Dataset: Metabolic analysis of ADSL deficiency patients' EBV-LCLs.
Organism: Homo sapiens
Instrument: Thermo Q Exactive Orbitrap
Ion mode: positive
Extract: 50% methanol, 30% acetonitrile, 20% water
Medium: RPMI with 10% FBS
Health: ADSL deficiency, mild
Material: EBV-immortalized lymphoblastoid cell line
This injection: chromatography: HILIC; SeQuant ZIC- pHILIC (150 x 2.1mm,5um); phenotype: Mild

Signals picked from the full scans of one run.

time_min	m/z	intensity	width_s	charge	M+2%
0.15	139.050	1.2e5	6	-	-
0.17	147.984	7.2e4	66	-	-
0.24	273.167	2.8e5	13	-	-
0.28	145.986	1.5e5	69	-	-
0.36	139.050	1.3e5	11	-	-
0.51	139.050	1.1e5	10	-	-
0.53	212.128	1.1e5	65	-	-
0.55	98.984	3.1e5	10	-	-
0.55	173.081	8.6e4	24	-	-
0.62	235.913	1.4e5	68	-	-
0.64	98.984	3.4e5	28	-	-
0.79	172.110	8.3e4	47	-	-
0.79	101.074	8.2e4	25	-	-
0.83	348.029	7.2e4	70	-	-
0.89	231.134	7.7e4	34	-	-
1.00	173.080	7.4e4	13	-	-
1.04	212.033	8.0e4	20	-	-
1.06	139.050	1.4e5	37	-	-
1.08	189.123	3.8e5	50	-	-
1.10	233.915	1.6e5	68	-	-
1.10	102.068	9.0e4	24	-	-
1.17	342.203	1.3e5	4	-	-
1.21	844.605	2.5e5	6	-	-
1.23	816.574	8.1e5	9	1	-
1.23	627.534	4.7e5	7	1	-
1.23	577.519	4.0e5	9	1	-
1.23	444.299	4.0e5	9	-	-
1.23	576.378	3.1e5	9	-	-
1.23	603.535	2.5e5	6	-	-
1.23	592.372	2.5e5	5	-	-
1.23	876.557	2.0e5	5	-	-
1.23	540.447	1.9e5	6	-	-
1.23	87.622	1.9e5	6	-	-
1.23	863.563	1.8e5	5	-	-
1.25	488.325	6.7e5	7	-	-
1.25	882.604	5.5e5	6	-	-
1.25	812.543	5.3e5	8	-	-
1.25	416.267	4.4e5	7	-	-
1.25	810.680	3.9e5	9	-	-
1.25	629.550	3.6e5	6	1	-
1.25	878.574	3.4e5	6	1	-
1.25	620.403	2.2e5	6	-	-
1.25	864.574	1.9e5	5	-	-
1.27	538.519	9.3e5	7	1	-
1.27	536.165	6.0e5	9	1	-
1.27	504.320	5.8e5	6	1	-
1.27	663.453	5.5e5	11	-	-
1.27	532.352	5.2e5	6	-	-
1.27	81.618	4.2e5	5	-	-
1.27	826.630	4.1e5	19	-	-
1.27	496.421	3.6e5	9	-	-
1.27	743.541	3.1e5	7	-	-
1.27	741.525	2.9e5	11	-	-
1.27	84.507	2.8e5	6	-	-
1.27	778.538	2.7e5	7	-	-
1.27	722.508	2.1e5	9	-	-
1.29	774.544	8.5e5	7	1	-
1.29	793.593	8.4e5	16	-	-
1.29	611.185	6.2e5	7	1	-
1.29	87.623	5.9e5	12	-	-
1.29	717.561	4.9e5	10	-	-
1.29	728.557	4.8e5	11	-	-
1.29	824.652	3.7e5	11	-	-
1.29	674.463	3.1e5	5	-	-
1.29	530.429	3.1e5	7	-	-
1.31	650.377	9.1e5	10	1	-
1.31	702.541	8.9e5	12	1	-
1.31	862.628	8.5e5	19	1	-
1.31	860.615	7.3e5	16	1	-
1.31	822.635	7.1e5	11	1	-
1.31	562.325	5.9e5	14	-	-
1.31	694.404	5.5e5	7	-	-
1.31	87.509	5.0e5	14	-	-
1.31	864.646	4.6e5	14	-	-
1.31	664.461	4.5e5	14	-	-
1.31	81.504	4.5e5	16	-	-
1.31	554.176	4.5e5	7	-	-
1.31	526.432	4.4e5	24	-	-
1.31	84.283	4.1e5	14	-	-
1.31	417.284	3.7e5	7	-	-
1.31	548.346	3.7e5	9	-	-
1.31	811.666	3.5e5	17	-	-
1.31	78.502	3.5e5	19	-	-
1.31	820.584	2.3e5	7	-	-
1.31	87.175	2.1e5	11	-	-
1.31	84.732	1.8e5	14	-	-
1.33	842.661	9.3e5	12	1	-
1.33	392.265	8.6e5	11	-	-
1.33	692.522	8.5e5	16	-	-
1.33	818.606	8.3e5	12	1	-
1.33	740.521	6.7e5	11	-	-
1.33	81.506	6.5e5	10	-	-
1.33	518.299	6.4e5	6	-	-
1.33	184.073	5.9e5	12	-	-
1.33	327.142	4.9e5	9	-	-
1.33	802.666	4.1e5	14	-	-
1.33	81.728	2.3e5	15	-	-
1.33	87.735	2.0e5	14	-	-
1.33	190.145	1.9e5	11	-	-
1.33	826.667	1.8e5	11	-	-
1.33	90.066	1.3e5	12	-	-
1.36	606.351	9.3e5	11	-	-
1.36	795.571	8.4e5	16	-	-
1.36	81.618	8.4e5	7	-	-
1.36	259.154	8.1e5	14	-	-
1.36	742.537	7.3e5	12	-	-
1.36	690.542	7.3e5	22	1	-
1.36	690.507	7.1e5	14	1	-
1.36	84.285	7.1e5	15	-	-
1.36	87.511	6.9e5	12	-	-
1.36	78.504	6.8e5	12	-	-
1.36	800.651	6.7e5	14	1	-
1.36	305.160	5.8e5	7	-	-
1.36	502.374	5.6e5	10	-	-
1.36	488.359	5.4e5	6	-	-
1.36	664.527	5.4e5	6	-	-
1.36	546.400	5.3e5	9	-	-
1.36	185.081	4.9e5	5	-	-
1.36	322.186	4.8e5	6	-	-
1.36	413.266	4.7e5	12	-	-
1.36	620.436	4.3e5	14	-	-
1.36	738.430	4.0e5	7	-	-
1.36	81.730	3.9e5	9	-	-
1.36	702.506	2.3e5	15	-	-
1.36	870.693	1.8e5	10	-	-
1.36	78.615	1.7e5	12	-	-
1.36	82.952	1.5e5	10	-	-
1.38	754.535	8.5e5	44	1	-
1.38	841.650	6.9e5	11	-	-
1.38	458.348	5.5e5	6	-	-
1.38	468.389	4.8e5	11	-	-
1.38	689.558	4.5e5	12	-	-
1.38	129.018	2.0e5	9	-	-
1.40	393.065	8.8e5	6	-	-
1.40	737.578	7.4e5	15	-	-
1.40	775.639	6.5e5	16	-	-
1.40	728.521	6.2e5	17	1	-
1.40	701.557	5.3e5	20	-	-
1.40	414.322	5.2e5	9	-	-
1.40	361.233	5.2e5	16	-	-
1.40	532.385	5.1e5	9	-	-
1.40	85.391	5.0e5	9	-	-
1.40	85.503	1.4e5	6	-	-
1.42	291.192	7.3e5	10	-	-
1.42	584.356	6.7e5	11	-	-
1.42	85.393	5.8e5	10	-	-
1.42	267.172	5.8e5	6	-	-
1.42	760.615	5.5e5	16	-	-
1.42	98.571	4.8e5	11	-	-
1.42	742.572	4.1e5	16	1	-
1.42	730.572	3.8e5	21	-	-
1.42	444.333	3.8e5	15	-	-
1.42	680.511	2.2e5	11	-	-
1.42	94.064	2.0e5	10	-	-
1.42	78.614	1.8e5	12	-	-
1.42	91.979	1.6e5	10	-	-
1.44	279.159	9.0e5	47	-	-
1.44	414.284	8.5e5	14	-	-
1.44	696.437	4.2e5	9	-	-
1.44	352.306	2.2e5	9	-	-
1.46	243.183	7.4e5	12	-	-
1.46	318.191	6.1e5	10	-	-
1.46	98.984	4.0e5	25	-	-
1.46	394.370	3.6e5	12	-	-
1.46	628.382	3.5e5	11	-	-
1.46	213.148	3.2e5	5	-	-
1.46	350.326	3.1e5	12	-	-
1.46	378.212	2.1e5	14	-	-
1.46	584.858	1.8e5	10	-	-
1.48	675.543	7.0e5	14	1	-
1.48	387.181	6.5e5	7	-	-
1.48	316.212	6.5e5	10	-	-
1.48	540.832	5.1e5	6	-	-
1.48	749.585	5.0e5	25	-	-
1.48	464.286	5.0e5	11	-	-
1.48	628.884	4.6e5	11	-	-
1.48	475.365	3.8e5	7	-	-
1.48	463.329	3.6e5	9	-	-
1.48	306.191	3.5e5	10	-	-
1.48	366.149	3.5e5	5	-	-
1.48	512.416	3.3e5	19	-	-
1.48	136.112	3.3e5	9	-	-
1.48	288.181	3.1e5	7	-	-
1.48	253.144	2.9e5	9	-	-
1.48	392.229	2.8e5	6	-	-
1.48	157.086	1.7e5	9	-	-
1.48	550.386	1.5e5	6	-	-
1.48	225.149	1.4e5	12	-	-
1.50	228.196	8.3e5	12	-	-
1.50	357.088	6.2e5	6	-	-
1.50	482.325	6.0e5	10	-	-
1.50	562.344	4.7e5	11	-	-
1.50	320.207	4.2e5	6	-	-
1.50	438.169	4.0e5	6	-	-
1.50	341.196	3.4e5	10	-	-
1.50	300.181	3.4e5	10	-	-
1.50	272.186	3.1e5	5	-	-
1.52	393.359	8.2e5	6	-	-
1.52	334.186	6.3e5	9	-	-
1.52	434.339	6.0e5	10	-	-
1.52	274.165	5.8e5	10	-	-
1.52	207.159	5.4e5	9	-	-
1.52	466.329	5.2e5	11	-	-
1.52	508.377	5.1e5	14	-	-
1.52	393.492	5.0e5	9	-	-
1.52	480.345	4.4e5	9	-	-
1.52	209.154	4.3e5	10	-	-
1.52	309.127	4.0e5	5	-	-
1.52	302.160	3.8e5	14	-	-
1.52	606.370	3.7e5	9	2	-
1.52	650.897	3.4e5	10	-	-
1.52	227.128	3.2e5	11	-	-
1.52	111.081	3.2e5	12	-	-
1.52	438.299	3.1e5	10	-	-
1.52	87.623	2.9e5	9	-	-
1.52	269.175	2.8e5	10	-	-
1.52	283.154	2.7e5	9	-	-
1.52	749.619	1.8e5	15	-	-
1.52	229.144	1.6e5	9	-	-
1.52	269.138	1.5e5	9	-	-
1.54	226.180	7.4e5	6	-	-
1.54	325.248	6.1e5	9	-	-
1.54	482.361	5.0e5	9	-	-
1.54	540.330	4.9e5	10	-	-
1.54	336.201	4.9e5	9	-	-
1.54	211.133	4.9e5	9	-	-
1.54	262.165	4.7e5	7	-	-
1.54	399.357	4.5e5	9	-	-
1.54	167.107	4.4e5	12	-	-
1.54	272.150	4.0e5	12	-	-
1.54	276.144	3.8e5	9	-	-
1.54	153.091	3.8e5	16	-	-
1.54	260.149	3.4e5	6	-	-
1.54	121.101	3.3e5	6	-	-
1.54	137.096	3.3e5	19	-	-
1.54	292.175	3.3e5	10	-	-
1.54	267.159	3.1e5	11	-	-
1.54	494.324	3.1e5	9	-	-
1.54	115.075	3.0e5	14	-	-
1.54	393.221	2.9e5	9	-	-
1.54	192.102	2.8e5	7	-	-
1.54	560.327	2.6e5	6	-	-
1.54	436.355	2.5e5	9	-	-
1.54	192.138	2.4e5	10	-	-
1.54	774.542	2.3e5	16	-	-
1.54	435.331	2.3e5	12	-	-
1.54	141.091	2.2e5	16	-	-
1.54	285.170	1.4e5	6	-	-
1.54	332.207	1.2e5	5	-	-
1.56	278.160	6.2e5	10	-	-
1.56	311.233	6.2e5	7	-	-
1.56	123.081	5.8e5	10	-	-
1.56	179.128	5.1e5	6	-	-
1.56	186.149	4.3e5	6	-	-
1.56	181.122	4.1e5	9	-	-
1.56	97.065	3.7e5	6	-	-
1.56	155.107	3.6e5	11	-	-
1.56	197.117	3.3e5	11	-	-
1.56	348.202	3.3e5	7	-	-
1.56	151.123	3.2e5	10	-	-
1.56	276.181	3.1e5	5	-	-
1.56	140.011	3.0e5	7	-	-
1.56	101.060	2.8e5	10	-	-
1.56	251.164	2.6e5	12	-	-
1.56	179.107	2.6e5	11	-	-
1.56	822.599	2.2e5	11	-	-
1.58	109.101	6.1e5	14	-	-
1.58	169.086	5.6e5	12	-	-
1.58	272.258	4.5e5	5	-	-
1.58	304.175	4.5e5	6	-	-
1.58	324.202	3.8e5	6	-	-
1.58	316.176	2.5e5	6	-	-
1.58	139.112	2.4e5	7	-	-
1.58	156.138	2.1e5	6	-	-
1.58	824.614	2.0e5	12	-	-
1.60	183.102	5.8e5	11	-	-
1.60	180.102	5.4e5	9	-	-
1.60	230.175	2.5e5	11	-	-
1.60	127.075	2.1e5	9	-	-
1.60	728.555	1.2e5	15	-	-
1.62	261.121	6.3e5	6	-	-
1.62	122.097	4.9e5	17	-	-
1.62	283.175	4.8e5	5	-	-
1.62	218.139	4.5e5	6	-	-
1.62	167.101	4.0e5	15	-	-
1.62	313.176	4.0e5	10	-	-
1.62	256.166	3.5e5	9	-	-
1.62	123.092	2.0e5	15	-	-
1.62	249.135	2.0e5	12	-	-
1.62	244.154	1.7e5	10	-	-
1.65	188.128	9.2e5	6	-	-
1.65	152.071	8.4e5	4	-	-
1.65	231.124	8.2e5	12	-	-
1.65	228.123	5.2e5	5	-	-
1.65	192.069	4.7e5	4	-	-
1.65	791.563	4.2e5	22	-	-
1.65	234.134	3.9e5	270	-	-
1.65	158.118	3.6e5	7	-	-
1.65	257.150	3.4e5	12	-	-
1.65	210.111	3.2e5	6	-	-
1.65	204.123	2.9e5	7	-	-
1.65	198.113	2.9e5	5	-	-
1.65	144.066	2.7e5	9	-	-
1.65	212.149	2.7e5	5	-	-
1.65	200.128	2.5e5	9	-	-
1.65	288.144	1.5e5	6	-	-
1.67	186.113	7.0e5	9	-	-
1.67	328.160	6.4e5	5	-	-
1.67	213.113	5.5e5	20	-	-
1.67	225.135	5.0e5	5	-	-
1.67	156.102	4.4e5	5	-	-
1.67	174.113	3.6e5	9	-	-
1.67	219.113	3.5e5	7	-	-
1.67	158.081	3.5e5	10	-	-
1.67	216.123	2.8e5	11	-	-
1.67	252.144	2.6e5	19	-	-
1.67	170.081	2.5e5	21	-	-
1.67	246.134	2.4e5	20	-	-
1.67	72.044	2.4e5	5	-	-
1.67	318.155	2.2e5	6	-	-
1.67	217.118	2.2e5	10	-	-
1.67	214.107	2.1e5	9	-	-
1.67	229.119	2.1e5	6	-	-
1.69	499.339	3.2e5	11	-	-
1.69	198.124	2.5e5	4	-	-
1.69	212.105	2.4e5	5	-	-
1.69	167.082	2.3e5	9	-	-
1.69	836.543	2.2e5	19	-	-
1.69	247.129	1.5e5	11	-	-
1.71	193.095	3.4e5	14	-	-
1.71	138.055	2.2e5	5	-	-
1.71	706.587	2.1e5	12	-	-
1.71	212.062	2.0e5	11	-	-
1.71	255.159	7.3e4	12	-	-
1.73	97.991	3.2e5	25	-	-
1.73	164.067	2.8e5	20	-	-
1.73	81.618	1.8e5	7	-	-
1.73	717.525	8.7e4	11	-	-
1.75	125.090	7.3e5	19	-	-
1.75	242.100	7.0e5	10	-	-
1.75	180.044	4.0e5	29	-	-
1.75	128.071	3.9e5	21	-	-
1.75	414.285	2.7e5	10	-	-
1.75	480.326	2.4e5	37	-	-
1.75	233.915	2.3e5	12	-	-
1.75	382.201	2.2e5	7	-	-
1.75	152.047	2.1e5	16	-	-
1.75	154.086	1.9e5	11	-	-
1.75	126.091	1.6e5	12	-	-
1.77	157.170	6.0e5	51	-	-
1.77	236.073	3.5e5	31	-	-
1.77	393.214	3.1e5	7	-	-
1.77	546.365	2.5e5	10	-	-
1.77	187.108	2.0e5	17	-	-
1.77	755.576	1.7e5	16	-	-
1.77	88.112	1.6e5	14	-	-
1.77	717.562	1.4e5	10	-	-
1.79	235.081	4.7e5	31	-	-
1.79	98.984	3.5e5	21	-	-
1.79	213.094	3.1e5	19	-	-
1.79	352.133	2.2e5	19	-	-
1.79	701.558	2.1e5	10	-	-
1.79	336.109	1.7e5	21	-	-
1.79	393.496	1.5e5	19	-	-
1.79	110.060	1.4e5	5	-	-
1.79	741.525	1.3e5	11	-	-
1.79	87.624	8.4e4	14	-	-
1.81	250.051	7.2e5	44	-	-
1.81	328.011	4.5e5	285	-	-
1.81	198.087	3.6e5	9	-	-
1.81	205.144	2.9e5	19	-	-
1.81	235.913	2.3e5	11	-	-
1.81	118.065	1.7e5	7	-	-
1.81	742.571	1.6e5	11	-	-
1.83	212.085	4.7e5	20	-	-
1.83	146.081	2.8e5	14	-	-
1.83	196.080	2.5e5	26	-	-
1.83	186.076	2.4e5	14	-	-
1.83	204.087	2.4e5	19	-	-
1.83	344.035	2.4e5	47	-	-
1.83	334.186	1.8e5	25	-	-
1.83	121.040	1.5e5	5	-	-
1.85	86.060	8.6e5	25	-	-
1.85	102.074	6.5e5	26	-	-
1.85	95.060	6.0e5	174	-	-
1.85	315.159	5.5e5	20	-	-
1.85	195.088	5.2e5	21	-	-
1.85	214.099	4.8e5	20	-	-
1.85	445.165	4.4e5	24	-	-
1.85	305.252	4.4e5	42	-	-
1.85	112.087	4.1e5	24	-	-
1.85	139.050	3.3e5	15	-	-
1.85	393.205	3.2e5	14	-	-
1.85	116.071	3.0e5	20	-	-
1.85	145.097	2.9e5	20	-	-
1.85	132.066	2.7e5	9	-	-
1.85	127.050	2.4e5	20	-	-
1.85	386.378	2.1e5	15	-	-
1.85	210.170	2.0e5	10	-	-
1.85	393.071	1.9e5	6	-	-
